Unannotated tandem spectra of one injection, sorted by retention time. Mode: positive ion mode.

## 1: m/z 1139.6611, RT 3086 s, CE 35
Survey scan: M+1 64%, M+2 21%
strong (>30%): 1081.5452 1121.5509
weak (<5%): 914.5872 1010.5166 1053.5411 1082.5416 1111.6842 1122.5457

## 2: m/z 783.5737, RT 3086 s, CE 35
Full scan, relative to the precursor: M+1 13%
strong (>30%): 502.2855 503.5204 520.3802 553.8704 619.9868 642.1096 750.8924 765.4343
medium (5-30%): 337.1443 425.3052 453.2495 455.4432 461.4946 472.2335 488.1508 491.0471 499.4316 504.3939 521.6940 531.1874 550.9684 556.3781 557.3232 572.3644 587.5691 598.1678 600.2916 671.3308 682.9375 692.8746 723.6339 724.4405 725.4023 744.3693 763.6873 781.7601

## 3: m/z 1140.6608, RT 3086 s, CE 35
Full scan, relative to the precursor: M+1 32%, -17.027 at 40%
strong (>30%): 1082.5688 1122.6335
medium (5-30%): 1081.6724 1121.9231
weak (<5%): 1011.5394 1054.5066 1083.6429 1112.6188

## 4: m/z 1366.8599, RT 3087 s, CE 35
strong (>30%): 1206.4312

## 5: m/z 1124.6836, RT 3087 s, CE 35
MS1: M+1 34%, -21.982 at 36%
strong (>30%): 1065.6222 1066.5956
medium (5-30%): 995.5844 1105.7021 1106.6240
weak (<5%): 863.6412 864.5830 898.5210 899.4562 949.6288 994.7139 1037.7064 1038.6589 1062.7737 1067.5416 1095.5654 1096.6450

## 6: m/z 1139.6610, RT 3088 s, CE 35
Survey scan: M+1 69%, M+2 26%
strong (>30%): 1081.5525 1121.5732
weak (<5%): 914.5194 1010.4187 1053.5692 1082.4980 1111.6117 1122.6174

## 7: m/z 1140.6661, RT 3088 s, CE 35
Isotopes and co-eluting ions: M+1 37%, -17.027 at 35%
strong (>30%): 1081.5205 1082.5708 1122.5957
medium (5-30%): 1121.6228
weak (<5%): 914.4353 915.4448 1010.4766 1011.5760 1053.6230 1054.6199 1083.4812 1111.7032 1112.6941

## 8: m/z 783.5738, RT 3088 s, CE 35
strong (>30%): 479.6915 499.4408 502.4668 503.2233 520.4324 553.9172 629.4484 724.5018 764.9259
medium (5-30%): 319.1212 407.3265 452.3739 491.3992 492.5483 497.2864 504.1761 507.9735 521.3051 528.1562 538.5787 600.4927 611.3995 642.3882 647.9976 648.8678 655.1906 664.3246 685.1839 694.0662 700.2374 721.4359 739.0620 753.6442 762.8834 763.7360 765.7060

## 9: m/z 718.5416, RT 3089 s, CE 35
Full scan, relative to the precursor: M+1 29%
strong (>30%): 577.4210

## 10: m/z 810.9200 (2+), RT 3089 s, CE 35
strong (>30%): 680.0436 736.5694
medium (5-30%): 666.0853 722.6223 737.4093 788.1084 793.2007 1065.4934 1164.5249 1165.5723 1221.4941
weak (<5%): 308.2804 421.3062 456.2925 478.4360 538.2654 555.3862 626.3145 671.6235 680.9547 727.4042 728.1069 788.9808 794.0434 801.6984 994.4158 995.5682 1066.5714 1166.6324 1222.5245

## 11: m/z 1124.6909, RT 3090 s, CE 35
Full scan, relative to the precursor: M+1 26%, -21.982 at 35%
strong (>30%): 1065.6206 1066.6107
medium (5-30%): 995.5651 1105.6171 1106.5757
weak (<5%): 863.4697 864.6068 898.4912 899.5566 948.5436 949.7023 994.5955 1037.6423 1038.6753 1062.6974 1067.6589 1095.5417 1096.5759

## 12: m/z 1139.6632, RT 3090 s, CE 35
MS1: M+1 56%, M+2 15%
strong (>30%): 1081.5630 1121.6099
weak (<5%): 914.5758 1010.4636 1053.5641 1082.5525 1111.5107

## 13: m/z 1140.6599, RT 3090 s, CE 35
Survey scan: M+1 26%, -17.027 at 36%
strong (>30%): 1081.5629 1082.5621 1122.5983
medium (5-30%): 1121.6160
weak (<5%): 914.4956 915.6001 1010.4834 1011.6250 1053.5466 1054.5336 1083.5089 1111.6106 1112.7140

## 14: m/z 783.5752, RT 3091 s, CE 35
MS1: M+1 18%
strong (>30%): 502.3109 503.3634 520.3157 521.3810 600.2353 607.1109 654.4835 699.2879
medium (5-30%): 281.0789 405.8930 444.1119 465.2410 471.5602 478.3745 479.3776 501.3135 504.4009 505.2471 531.2111 553.6114 555.7780 559.3211 560.9932 575.2949 599.3852 605.8297 627.5907 642.5614 682.2042 723.5065 725.4090 739.7480 760.2768 763.5467 764.9431 765.9813

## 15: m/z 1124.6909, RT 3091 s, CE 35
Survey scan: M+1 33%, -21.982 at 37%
strong (>30%): 1066.6243
medium (5-30%): 995.6338 1038.5918 1065.9836 1106.5529
weak (<5%): 864.5869 899.5673 949.5646 977.5410 994.4871 1062.6802 1067.6656 1096.6101 1107.6635

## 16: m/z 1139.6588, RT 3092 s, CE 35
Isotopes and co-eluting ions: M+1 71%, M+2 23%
strong (>30%): 1081.5441 1121.5743
weak (<5%): 879.4464 914.4995 1010.6320 1053.5970 1082.6213 1111.6658 1122.4849

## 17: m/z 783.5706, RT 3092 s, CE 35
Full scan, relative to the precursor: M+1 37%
strong (>30%): 463.3477 502.3494 503.3105 553.5848 558.8681 724.3265 751.0004 765.3491
medium (5-30%): 242.9119 366.1689 377.3061 461.2025 477.3622 479.4551 497.5203 499.9711 520.1267 520.8790 528.2787 556.4438 560.0074 591.4952 600.3069 609.2543 618.4344 642.7120 655.6335 670.2650 671.2347 672.6453 681.4312 693.4258 723.4955 753.2945 764.2411 767.6989

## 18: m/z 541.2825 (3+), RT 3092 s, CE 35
strong (>30%): 736.6024
medium (5-30%): 491.4215 509.7408 680.1017
weak (<5%): 456.2191 482.0873 497.9432 525.3370 525.9520 582.9206 626.2118 737.4658

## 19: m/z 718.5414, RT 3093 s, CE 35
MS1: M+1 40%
strong (>30%): 577.4438

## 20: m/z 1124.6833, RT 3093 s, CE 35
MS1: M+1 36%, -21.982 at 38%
strong (>30%): 1065.7754 1066.6129
medium (5-30%): 995.5465 1105.7542 1106.6449
weak (<5%): 863.5780 864.5381 899.5558 949.5963 967.6787 994.5706 1037.7437 1038.6392 1062.7097 1067.5867 1096.6830 1107.7478

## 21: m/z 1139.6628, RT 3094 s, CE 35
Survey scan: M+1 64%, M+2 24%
strong (>30%): 1081.5408 1121.6127
weak (<5%): 914.4479 1010.4861 1053.6355 1082.5767 1111.7000 1122.6719

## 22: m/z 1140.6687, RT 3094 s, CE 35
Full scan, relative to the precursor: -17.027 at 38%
strong (>30%): 1081.5812 1082.5465 1122.5601
medium (5-30%): 1121.6606
weak (<5%): 1010.5098 1011.5706 1053.5601 1054.5808 1083.5630 1112.5063

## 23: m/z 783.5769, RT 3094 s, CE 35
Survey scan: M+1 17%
strong (>30%): 502.4023 503.3088 553.5281 643.3074 765.2234
medium (5-30%): 269.1490 317.0751 387.2620 408.2556 478.4604 489.2982 521.3262 527.6186 556.2872 563.8595 576.3525 591.3572 600.6280 609.9921 611.0316 612.6782 615.2780 621.4976 663.1776 671.2631 692.9059 694.8781 703.2899 711.1971 723.4573 724.3343 727.2632 737.9738 763.7387 765.8492 781.2691

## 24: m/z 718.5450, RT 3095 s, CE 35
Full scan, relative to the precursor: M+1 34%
strong (>30%): 577.4725

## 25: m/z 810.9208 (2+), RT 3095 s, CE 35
strong (>30%): 679.8402 680.4598 736.3350 736.9804 1164.4889
medium (5-30%): 666.0594 722.5202 727.5234 728.2335 788.1285 793.4987 994.5272 1065.3624 1066.4083 1165.5193 1221.4408 1222.5696
weak (<5%): 308.3111 364.2486 439.2360 456.2905 498.2866 538.3476 555.3777 609.4825 657.6558 664.4673 681.2896 723.4673 780.4885 789.0776 794.5348 801.8378 995.5455 1166.4155 1359.6849

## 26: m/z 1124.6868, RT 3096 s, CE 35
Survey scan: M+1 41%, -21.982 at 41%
strong (>30%): 1066.6204
medium (5-30%): 995.5809 1065.7776 1106.5613
weak (<5%): 863.4297 864.4471 899.5967 949.7119 994.5007 1038.6484 1062.6804 1067.6991 1096.6427

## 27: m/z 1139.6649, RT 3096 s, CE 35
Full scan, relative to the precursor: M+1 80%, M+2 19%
strong (>30%): 1081.5701 1121.5344
weak (<5%): 914.5966 1010.5232 1053.5397 1082.6815 1111.6230 1122.5784

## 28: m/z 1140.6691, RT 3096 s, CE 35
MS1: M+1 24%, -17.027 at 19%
strong (>30%): 1081.5986 1082.5824 1122.6396
medium (5-30%): 1121.5896
weak (<5%): 914.5790 915.5211 1010.5660 1011.5886 1053.5934 1054.6277 1083.6348 1111.5957 1112.6771

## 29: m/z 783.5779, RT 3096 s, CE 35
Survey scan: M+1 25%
strong (>30%): 521.4177 553.6115
medium (5-30%): 379.0018 411.4356 480.4031 502.4372 503.3909 520.4063 554.4075 607.3549 671.4179 685.0923 707.4404 708.7330 718.8204 723.6669 724.3732 737.0445 751.1269 755.5060 765.3605
weak (<5%): 347.0882 433.0045 500.5420 572.3737 599.0316 600.0267 643.9410 685.7545 713.4854 727.4677 732.9669 740.5078 748.7100 767.5841

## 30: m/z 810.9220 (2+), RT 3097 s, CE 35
strong (>30%): 680.0637 736.5309
medium (5-30%): 666.0308 680.9312 722.5963 737.4100 788.1352 793.4664 994.4082 1065.4573 1066.4969 1164.5684 1165.5150 1221.4640
weak (<5%): 308.2010 421.2154 439.2509 456.3421 538.3356 626.3720 666.9556 670.8128 671.5687 723.4695 727.3716 728.0826 780.6134 789.0619 792.7033 794.4511 801.3992 802.0134 995.4357 1166.5073 1222.5408 1358.5118

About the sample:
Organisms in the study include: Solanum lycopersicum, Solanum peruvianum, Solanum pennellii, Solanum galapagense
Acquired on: LTQ-FT (Thermo Fisher Scientific)
Sample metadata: tissue: fruit; organism: Solanum peruvianum; cultivar: LA3858
Project: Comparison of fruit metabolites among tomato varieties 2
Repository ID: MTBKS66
